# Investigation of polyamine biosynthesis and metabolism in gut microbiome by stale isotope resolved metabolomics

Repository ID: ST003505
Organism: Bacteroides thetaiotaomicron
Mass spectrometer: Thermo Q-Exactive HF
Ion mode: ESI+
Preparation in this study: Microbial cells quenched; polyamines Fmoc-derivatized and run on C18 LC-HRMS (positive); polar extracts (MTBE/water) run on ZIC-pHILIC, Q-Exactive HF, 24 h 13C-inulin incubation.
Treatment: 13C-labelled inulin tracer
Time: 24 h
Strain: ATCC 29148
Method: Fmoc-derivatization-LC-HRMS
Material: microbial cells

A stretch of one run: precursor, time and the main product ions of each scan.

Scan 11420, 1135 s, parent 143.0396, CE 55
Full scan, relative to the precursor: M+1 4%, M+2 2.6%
#,Product m/z,abundance
1,50.0377,10
2,51.9709,12
3,78.9977,43
4,97.0083,76
5,120.0240,100
6,138.0343,33

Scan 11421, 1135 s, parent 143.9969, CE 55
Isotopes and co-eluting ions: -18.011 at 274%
#,Product m/z,abundance
1,60.9874,19
2,62.9298,48
3,78.9977,30
4,84.9604,52
5,97.0081,100
6,120.0238,55
7,121.9664,94
8,138.0343,31
9,139.9185,17

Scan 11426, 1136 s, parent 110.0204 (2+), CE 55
#,Product m/z,abundance
1,67.0550,8
2,68.4531,10
3,68.9528,100
4,68.9830,7
5,82.0144,7
6,86.9934,33
7,96.5313,8
8,100.0249,42
9,105.0038,73
10,106.0045,6
11,106.9767,5
12,107.4763,15
13,116.4816,10
14,118.0352,13
15,123.0141,11
16,123.0405,6
17,128.0194,16
18,154.9075,7

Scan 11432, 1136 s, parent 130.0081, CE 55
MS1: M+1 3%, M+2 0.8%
#,Product m/z,abundance
1,60.9873,9
2,78.9977,32
3,97.0082,100
4,102.0135,3
5,120.0240,24

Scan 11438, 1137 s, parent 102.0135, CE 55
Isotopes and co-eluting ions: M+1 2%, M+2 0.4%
#,Product m/z,abundance
1,60.9873,13
2,78.9977,34
3,97.0082,100
4,102.0136,2

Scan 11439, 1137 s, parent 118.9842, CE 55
#,Product m/z,abundance
1,58.0660,100
2,59.0738,97
3,60.0770,3
4,60.9873,4
5,68.9528,9
6,72.9379,3
7,76.9337,3
8,78.9977,15
9,91.0548,37
10,97.0082,60
11,102.0135,8

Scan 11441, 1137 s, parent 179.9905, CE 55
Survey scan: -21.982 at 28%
#,Product m/z,abundance
1,151.9083,2
2,152.0623,14
3,153.0701,35
4,156.9747,8
5,174.9852,100
6,178.0780,94

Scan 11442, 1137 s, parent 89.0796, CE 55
#,Product m/z,abundance
1,60.9585,7
2,67.9525,15
3,68.9529,100
4,70.0659,5
5,72.0452,9
6,72.9379,17
7,86.0071,5
8,87.0047,16
9,89.0797,70

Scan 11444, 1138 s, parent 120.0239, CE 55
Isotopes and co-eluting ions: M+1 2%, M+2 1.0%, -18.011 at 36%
#,Product m/z,abundance
1,58.9420,31
2,73.8811,29
3,78.9978,58
4,91.0549,39
5,97.0081,92
6,120.0240,100

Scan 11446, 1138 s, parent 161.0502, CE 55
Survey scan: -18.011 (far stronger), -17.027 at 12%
#,Product m/z,abundance
1,78.9504,3
2,78.9977,4
3,84.9604,6
4,97.0081,17
5,114.9713,8
6,115.9702,3
7,120.0239,10
8,133.1012,2
9,137.9868,5
10,138.0343,100
11,138.9857,2
12,146.0307,3
13,161.0503,14

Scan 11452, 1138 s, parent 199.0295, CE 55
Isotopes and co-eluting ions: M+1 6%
#,Product m/z,abundance
1,70.0659,5
2,74.0971,5
3,78.9978,3
4,97.0082,16
5,106.9924,6
6,125.0029,12
7,139.0183,2
8,154.0734,2
9,156.9745,11
10,174.9851,100
11,175.9846,11
12,176.0136,9
13,176.9813,6
14,179.9905,3
15,194.0246,4
16,199.0296,2

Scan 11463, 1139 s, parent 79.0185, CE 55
#,Product m/z,abundance
1,56.9656,100
2,58.5055,5
3,60.9873,17
4,67.5107,17
5,72.9379,5
6,76.5158,15
7,79.0186,5

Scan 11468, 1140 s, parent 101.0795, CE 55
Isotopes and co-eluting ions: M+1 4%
#,Product m/z,abundance
1,58.0296,10
2,60.9873,11
3,69.0343,5
4,78.9977,32
5,97.0081,100
6,98.0605,2
7,101.0795,15

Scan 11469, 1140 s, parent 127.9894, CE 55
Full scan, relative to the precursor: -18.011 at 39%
#,Product m/z,abundance
1,51.0184,38
2,52.9775,37
3,55.9352,71
4,56.0504,41
5,85.0515,53
6,90.8777,36
7,110.0244,41
8,118.0352,100
9,124.0188,83

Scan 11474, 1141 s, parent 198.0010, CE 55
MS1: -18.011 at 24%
#,Product m/z,abundance
1,97.0083,3
2,125.0026,3
3,152.0622,5
4,153.0703,7
5,154.0734,2
6,156.9746,10
7,174.9851,100
8,175.9847,2
9,198.0011,13

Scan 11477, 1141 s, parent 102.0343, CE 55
#,Product m/z,abundance
1,60.9873,11
2,78.9977,32
3,97.0081,100

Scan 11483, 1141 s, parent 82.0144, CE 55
#,Product m/z,abundance
1,55.0551,2
2,56.0504,2
3,56.9656,86
4,62.0247,6
5,70.0133,2
6,71.0299,100
7,77.0091,3
8,79.0187,5
9,79.0549,13
10,80.0351,27
11,82.0144,4

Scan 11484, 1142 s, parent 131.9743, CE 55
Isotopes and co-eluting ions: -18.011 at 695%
#,Product m/z,abundance
1,60.9874,5
2,71.9301,18
3,72.9380,9
4,78.9978,25
5,80.9320,3
6,89.9405,9
7,90.9039,12
8,90.9484,4
9,97.0082,100
10,99.0038,25
11,101.8610,3
12,103.9116,4
13,104.9083,17
14,107.9510,19
15,120.0238,18
16,121.0275,6
17,122.0197,38
18,125.9613,18

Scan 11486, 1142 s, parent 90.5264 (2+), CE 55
#,Product m/z,abundance
1,56.9657,57
2,58.5054,7
3,60.6394,6
4,60.7534,6
5,65.0393,10
6,67.5106,11
7,68.9528,91
8,72.9379,26
9,76.5159,6
10,79.0185,8
11,87.0046,40
12,98.5125,9
13,108.9588,6
14,113.9641,100
15,115.9643,9
16,116.9721,6
17,131.9743,22
18,154.9902,7

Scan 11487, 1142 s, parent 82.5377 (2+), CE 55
#,Product m/z,abundance
1,55.0551,5
2,56.0504,5
3,56.9656,32
4,59.5220,6
5,62.0247,6
6,67.5107,6
7,71.0299,100
8,71.5301,12
9,72.0286,12
10,77.0091,4
11,80.0351,34
12,80.5355,4
13,81.0339,5
14,82.5378,22
15,91.5430,6
16,100.0249,24
17,118.0352,6
18,121.9582,3

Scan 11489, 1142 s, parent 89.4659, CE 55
#,Product m/z,abundance
1,55.9352,3
2,56.9656,10
3,60.9585,8
4,67.9524,7
5,68.9528,100
6,71.9299,3
7,72.0451,7
8,72.9379,17
9,87.0047,27

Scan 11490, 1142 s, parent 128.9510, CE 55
#,Product m/z,abundance
1,60.9873,4
2,78.9977,20
3,97.0081,100
4,102.0136,3
5,120.0239,28

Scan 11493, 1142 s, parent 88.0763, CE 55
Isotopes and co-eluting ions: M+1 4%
#,Product m/z,abundance
1,50.9931,1
2,55.0033,1
3,56.0504,1
4,67.9526,1
5,88.0763,100

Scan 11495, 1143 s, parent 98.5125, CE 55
#,Product m/z,abundance
1,55.9353,4
2,56.9431,12
3,56.9657,90
4,67.9526,4
5,68.9529,100
6,72.9379,21
7,73.9989,2
8,77.9582,3
9,81.0706,4
10,87.0047,17
11,90.9484,6

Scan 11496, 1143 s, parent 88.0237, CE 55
#,Product m/z,abundance
1,67.9526,67
2,70.0659,100
3,81.9730,63

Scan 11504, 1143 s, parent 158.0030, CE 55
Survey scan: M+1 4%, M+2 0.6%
#,Product m/z,abundance
1,60.9873,4
2,78.9977,38
3,97.0082,100
4,106.9924,42
5,120.0239,6
6,125.0028,57
7,130.0081,3
8,148.0186,4

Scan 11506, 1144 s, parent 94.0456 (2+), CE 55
#,Product m/z,abundance
1,56.9657,16
2,67.0551,39
3,71.1258,18
4,80.9321,17
5,82.4769,49
6,90.5314,71
7,91.0019,41
8,91.0549,24
9,91.4821,33
10,99.5368,34
11,102.9897,21
12,104.9084,67
13,121.9583,40
14,130.9585,62
15,132.9556,19
16,148.9691,100
17,150.9661,37
18,171.9847,15

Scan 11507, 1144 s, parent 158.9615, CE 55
#,Product m/z,abundance
1,55.9352,5
2,60.9874,3
3,78.9978,36
4,97.0082,100
5,106.9924,37
6,120.0240,8
7,125.0028,50
8,130.0083,4
9,148.0186,3

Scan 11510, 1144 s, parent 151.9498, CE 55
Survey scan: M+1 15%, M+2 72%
#,Product m/z,abundance
1,68.9829,4
2,81.0707,5
3,82.0145,5
4,84.9445,10
5,86.9934,11
6,97.0081,10
7,100.0249,21
8,100.9392,5
9,105.0037,27
10,107.9603,100
11,108.9613,7
12,118.0353,5
13,123.0139,4
14,128.0194,18
15,128.9340,5
16,128.9867,5
17,146.0306,6
18,146.9448,5

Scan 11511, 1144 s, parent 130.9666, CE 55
#,Product m/z,abundance
1,60.9873,8
2,71.9301,3
3,78.9977,26
4,88.1127,2
5,89.9405,3
6,97.0082,100
7,102.0137,2
8,107.9509,2
9,120.0239,21

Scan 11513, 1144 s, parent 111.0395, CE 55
#,Product m/z,abundance
1,55.0552,14
2,64.9000,9
3,68.9529,54
4,68.9829,12
5,70.9426,68
6,71.0373,12
7,73.9176,10
8,79.0740,9
9,84.0449,9
10,86.9934,17
11,88.9530,37
12,100.0248,24
13,101.0258,17
14,105.0039,100
15,106.0046,25
16,107.0014,11

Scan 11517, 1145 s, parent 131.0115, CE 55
#,Product m/z,abundance
1,60.9873,4
2,71.9301,5
3,78.9977,20
4,88.1127,3
5,97.0081,100
6,102.0135,3
7,107.9509,3
8,120.0239,26
9,125.9613,3

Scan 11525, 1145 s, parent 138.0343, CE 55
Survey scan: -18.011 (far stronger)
#,Product m/z,abundance
1,63.0545,27
2,69.0342,33
3,87.0536,25
4,93.0706,41
5,114.9711,100
6,138.0342,31

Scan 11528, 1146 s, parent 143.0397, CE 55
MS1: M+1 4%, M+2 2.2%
#,Product m/z,abundance
1,60.9873,10
2,78.9978,51
3,80.1096,10
4,84.9603,12
5,89.9996,9
6,97.0082,92
7,120.0239,100
8,138.0343,30
9,143.0400,10

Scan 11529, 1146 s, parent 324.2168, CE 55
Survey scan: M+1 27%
#,Product m/z,abundance
1,80.0319,20
2,80.0879,21
3,171.0498,23
4,178.0781,56
5,179.0862,100
6,184.0518,19
7,199.8531,20
8,244.9505,21
9,252.0698,29
10,270.2862,21
11,317.8434,19

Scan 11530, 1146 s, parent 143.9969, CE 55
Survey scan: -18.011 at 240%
#,Product m/z,abundance
1,52.0085,14
2,62.9299,45
3,67.8923,18
4,78.9977,47
5,84.9603,48
6,94.0618,17
7,97.0081,93
8,120.0240,100
9,121.0077,13
10,121.9664,84
11,127.1036,16
12,138.0347,36

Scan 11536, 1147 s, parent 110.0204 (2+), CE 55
#,Product m/z,abundance
1,67.0551,11
2,67.9525,5
3,68.4531,15
4,68.9529,100
5,68.9830,9
6,81.0706,5
7,82.0145,4
8,86.9934,26
9,96.5313,7
10,97.0082,4
11,98.4712,5
12,100.0249,38
13,105.0038,64
14,107.4764,16
15,116.4816,7
16,118.0352,8
17,123.0143,8
18,128.0197,15

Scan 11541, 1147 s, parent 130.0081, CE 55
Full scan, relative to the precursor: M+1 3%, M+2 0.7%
#,Product m/z,abundance
1,60.9873,8
2,78.9977,27
3,97.0081,100
4,102.0136,3
5,120.0239,23

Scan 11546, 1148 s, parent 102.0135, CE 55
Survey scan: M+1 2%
#,Product m/z,abundance
1,60.9873,14
2,78.9977,34
3,97.0081,100
4,102.0136,2

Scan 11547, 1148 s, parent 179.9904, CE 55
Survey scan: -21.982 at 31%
#,Product m/z,abundance
1,151.9081,3
2,152.0622,15
3,153.0700,35
4,156.9746,9
5,174.9851,100
6,178.0779,93

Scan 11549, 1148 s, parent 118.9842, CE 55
#,Product m/z,abundance
1,58.0660,100
2,59.0738,85
3,60.0772,3
4,60.9874,4
5,63.0058,2
6,68.9528,9
7,78.9977,17
8,91.0548,52
9,95.0497,3
10,97.0082,79
11,102.0135,4
12,103.0549,3
13,111.8712,2

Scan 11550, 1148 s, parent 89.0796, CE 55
#,Product m/z,abundance
1,60.9585,11
2,67.9526,15
3,68.9528,100
4,70.0660,4
5,71.9301,4
6,72.0451,12
7,72.9378,19
8,77.9995,5
9,86.0070,3
10,87.0047,28
11,89.0796,88

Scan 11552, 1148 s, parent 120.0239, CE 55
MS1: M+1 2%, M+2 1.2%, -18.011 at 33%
#,Product m/z,abundance
1,78.9978,37
2,97.0083,100
3,98.9655,24
4,120.0240,73

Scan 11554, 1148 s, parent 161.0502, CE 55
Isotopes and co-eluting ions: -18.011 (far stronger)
#,Product m/z,abundance
1,78.9504,3
2,78.9978,5
3,84.9604,5
4,97.0082,18
5,114.9714,9
6,115.9704,4
7,120.0240,12
8,125.0028,3
9,137.9869,5
10,138.0344,100
11,138.9862,2
12,161.0504,12

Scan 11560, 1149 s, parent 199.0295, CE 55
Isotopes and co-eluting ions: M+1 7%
#,Product m/z,abundance
1,70.0659,4
2,74.0972,5
3,78.9977,3
4,97.0082,14
5,106.9925,6
6,120.0239,2
7,125.0030,8
8,139.0182,3
9,154.0736,2
10,156.9746,10
11,174.9852,100
12,175.9846,12
13,176.0136,8
14,176.9818,4
15,192.9959,2
16,194.0243,3

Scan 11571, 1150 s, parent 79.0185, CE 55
#,Product m/z,abundance
1,56.9656,100
2,58.5054,6
3,60.0452,2
4,60.9874,10
5,67.5107,22
6,72.9379,5
7,76.5159,25
8,79.0186,8
9,79.0216,2

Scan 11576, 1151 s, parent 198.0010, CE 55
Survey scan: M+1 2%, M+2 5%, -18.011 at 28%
#,Product m/z,abundance
1,97.0082,3
2,125.0027,2
3,152.0623,4
4,153.0702,7
5,156.9745,9
6,174.9851,100
7,175.9845,3
8,198.0010,13

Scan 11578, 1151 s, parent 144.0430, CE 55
#,Product m/z,abundance
1,56.9657,7
2,60.9875,5
3,62.8948,4
4,62.9299,52
5,78.9978,31
6,84.9604,55
7,97.0081,100
8,102.0136,9
9,102.8936,11
10,102.9708,11
11,103.9562,12
12,120.0239,85
13,121.0080,11
14,121.9664,74
15,122.0197,15
16,125.9865,6
17,138.0343,30
18,139.0185,11

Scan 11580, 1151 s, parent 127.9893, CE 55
#,Product m/z,abundance
1,50.0387,62
2,55.9353,82
3,85.0516,94
4,110.0246,67
5,118.0353,100
6,123.9659,89
7,124.0189,69

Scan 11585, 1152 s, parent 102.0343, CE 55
#,Product m/z,abundance
1,60.9873,11
2,78.9977,32
3,97.0081,100

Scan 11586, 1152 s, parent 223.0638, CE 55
#,Product m/z,abundance
1,91.0549,3
2,93.0705,4
3,134.9815,9
4,150.9763,18
5,156.9871,4
6,166.9713,26
7,171.0022,3
8,178.9713,100
9,184.9816,5
10,194.9662,8
11,196.9819,4

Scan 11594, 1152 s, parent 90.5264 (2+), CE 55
#,Product m/z,abundance
1,56.9657,41
2,63.0403,6
3,63.0774,6
4,65.0394,6
5,65.4811,6
6,67.5107,8
7,68.9529,100
8,70.9488,6
9,71.9300,8
10,72.9379,17
11,87.0047,36
12,96.0099,9
13,98.5127,11
14,108.9588,7
15,113.9641,75
16,115.9644,8
17,131.9745,21
18,138.8286,5

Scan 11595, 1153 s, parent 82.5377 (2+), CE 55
#,Product m/z,abundance
1,50.5168,3
2,55.0551,7
3,56.0503,5
4,56.9657,40
5,62.0246,9
6,67.5107,6
7,71.0299,100
8,71.5301,8
9,72.0286,14
10,76.5158,4
11,77.0091,5
12,80.0350,26
13,81.0339,4
14,82.5378,27
15,91.5430,4
16,94.0457,4
17,100.0249,28
18,118.0352,6

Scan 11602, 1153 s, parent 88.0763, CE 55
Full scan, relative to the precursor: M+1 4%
#,Product m/z,abundance
1,63.0571,1
2,63.0937,1
3,70.0659,1
4,88.0763,100

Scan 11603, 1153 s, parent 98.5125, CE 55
#,Product m/z,abundance
1,56.9102,2
2,56.9431,10
3,56.9656,100
4,68.9529,99
5,69.0373,2
6,70.0659,3
7,71.0818,2
8,72.9379,20
9,79.0550,3
10,81.0705,5
11,87.0047,17
12,88.0049,4
13,90.9483,7
14,96.0100,3
15,97.0103,2

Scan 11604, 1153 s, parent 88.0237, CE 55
#,Product m/z,abundance
1,67.9525,72
2,70.0659,92
3,81.9716,100
4,88.0221,80

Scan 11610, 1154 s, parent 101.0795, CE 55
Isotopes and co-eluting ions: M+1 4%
#,Product m/z,abundance
1,58.0296,10
2,60.9873,9
3,69.0343,5
4,78.9977,33
5,97.0081,100
6,101.0796,16

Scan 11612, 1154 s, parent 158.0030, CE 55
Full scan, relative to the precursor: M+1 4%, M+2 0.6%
#,Product m/z,abundance
1,60.9873,4
2,78.9977,41
3,97.0082,100
4,106.9924,42
5,120.0239,7
6,125.0028,51
7,130.0082,4
8,148.0187,4

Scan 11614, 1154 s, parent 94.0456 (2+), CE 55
#,Product m/z,abundance
1,56.9657,20
2,67.0550,43
3,71.0299,18
4,74.0779,16
5,81.9966,20
6,82.4770,25
7,90.5314,32
8,90.9834,20
9,91.0017,56
10,91.4819,59
11,104.9084,65
12,105.0453,17
13,121.9582,44
14,123.9549,24
15,130.9584,73
16,132.9555,21
17,148.9690,100
18,150.9659,37

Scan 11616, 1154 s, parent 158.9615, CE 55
#,Product m/z,abundance
1,55.9353,4
2,60.9873,5
3,72.9379,3
4,78.9977,41
5,97.0082,100
6,106.9924,40
7,120.0239,7
8,125.0028,51
9,130.0082,5
10,148.0187,4

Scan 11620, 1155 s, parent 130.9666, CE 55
#,Product m/z,abundance
1,60.9873,7
2,71.9300,4
3,78.9977,28
4,88.1127,3
5,89.9403,2
6,97.0082,100
7,107.9510,4
8,120.0240,21
9,125.9613,3

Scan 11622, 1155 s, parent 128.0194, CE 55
#,Product m/z,abundance
1,55.9353,100
2,63.0518,50
3,69.9346,74
4,84.9599,49
5,105.0035,68
6,118.0351,64
7,124.0191,91

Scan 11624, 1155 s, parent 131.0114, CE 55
#,Product m/z,abundance
1,60.9873,4
2,71.9300,5
3,78.9977,19
4,88.1127,3
5,97.0081,100
6,102.0135,3
7,107.9509,4
8,120.0239,25
9,125.9612,4

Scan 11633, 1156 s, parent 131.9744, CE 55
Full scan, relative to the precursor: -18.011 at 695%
#,Product m/z,abundance
1,60.9873,5
2,71.9300,22
3,72.9379,4
4,78.9977,18
5,89.1159,3
6,89.9404,5
7,90.9038,8
8,90.9483,4
9,97.0082,100
10,99.0038,23
11,104.9083,18
12,105.0703,3
13,107.9509,19
14,120.0240,16
15,121.0272,5
16,122.0196,29
17,122.9410,3
18,125.9612,17

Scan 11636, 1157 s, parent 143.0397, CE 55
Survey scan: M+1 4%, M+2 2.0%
#,Product m/z,abundance
1,60.9313,12
2,60.9873,15
3,78.9978,34
4,97.0082,100
5,120.0240,86
6,123.0781,11
7,123.1205,11
8,126.8594,10
9,138.0343,30
10,139.8762,11

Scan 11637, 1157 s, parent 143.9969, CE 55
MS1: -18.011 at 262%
#,Product m/z,abundance
1,57.0176,23
2,62.9298,71
3,72.9551,24
4,84.9603,55
5,97.0081,100
6,113.9778,23
7,120.0239,89
8,121.9664,71

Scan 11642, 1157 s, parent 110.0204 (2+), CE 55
#,Product m/z,abundance
1,67.0551,11
2,67.9525,7
3,68.4533,13
4,68.9529,100
5,68.9830,9
6,86.9933,29
7,98.4713,4
8,100.0249,37
9,105.0038,75
10,106.0047,6
11,106.9768,5
12,107.4764,11
13,116.4816,9
14,118.0354,9
15,123.0143,10
16,123.0407,5
17,128.0196,12
18,205.9197,7

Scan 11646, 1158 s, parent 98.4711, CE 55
#,Product m/z,abundance
1,55.9353,5
2,56.9431,8
3,56.9656,87
4,57.9357,2
5,60.9349,2
6,67.9526,10
7,68.9529,100
8,70.0659,4
9,72.9379,18
10,73.9382,2
11,77.9579,4
12,79.0550,2
13,81.0706,7
14,87.0047,13
15,90.9484,9
16,94.9091,2
17,96.0098,2

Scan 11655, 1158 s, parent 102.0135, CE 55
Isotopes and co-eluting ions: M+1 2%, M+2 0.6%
#,Product m/z,abundance
1,60.9873,12
2,78.9977,33
3,97.0081,100
4,102.0135,2

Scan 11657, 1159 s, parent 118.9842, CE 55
#,Product m/z,abundance
1,58.0660,100
2,59.0738,82
3,60.0770,3
4,60.9873,3
5,67.9833,2
6,68.0595,2
7,68.9529,11
8,76.9336,3
9,78.9977,11
10,91.0548,47
11,92.0581,2
12,97.0082,62
13,102.0134,5

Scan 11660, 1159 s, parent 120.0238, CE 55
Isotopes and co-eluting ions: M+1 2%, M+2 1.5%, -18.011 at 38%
#,Product m/z,abundance
1,74.1073,18
2,78.9977,46
3,91.0547,52
4,97.0081,100
5,120.0237,70

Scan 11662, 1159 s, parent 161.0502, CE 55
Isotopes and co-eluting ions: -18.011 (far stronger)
#,Product m/z,abundance
1,78.9504,3
2,78.9977,5
3,84.9603,7
4,97.0081,20
5,105.0704,3
6,114.9713,10
7,115.9704,3
8,120.0239,10
9,125.0027,3
10,137.9871,3
11,138.0343,100
12,138.9862,2
13,146.0308,2
14,161.0505,14

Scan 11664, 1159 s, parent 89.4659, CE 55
#,Product m/z,abundance
1,56.9656,6
2,60.9585,5
3,67.9525,9
4,68.9528,100
5,72.0451,5
6,72.9379,11
7,87.0047,16

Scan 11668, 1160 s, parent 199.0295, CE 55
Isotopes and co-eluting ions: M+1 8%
#,Product m/z,abundance
1,70.0659,4
2,74.0971,6
3,78.9978,3
4,97.0081,15
5,100.0762,2
6,106.9924,4
7,125.0028,10
8,139.0182,2
9,148.0187,3
10,153.1026,2
11,156.9746,12
12,174.9852,100
13,175.9844,11
14,176.0136,12
15,176.9819,6
16,194.0242,5
17,199.0299,2
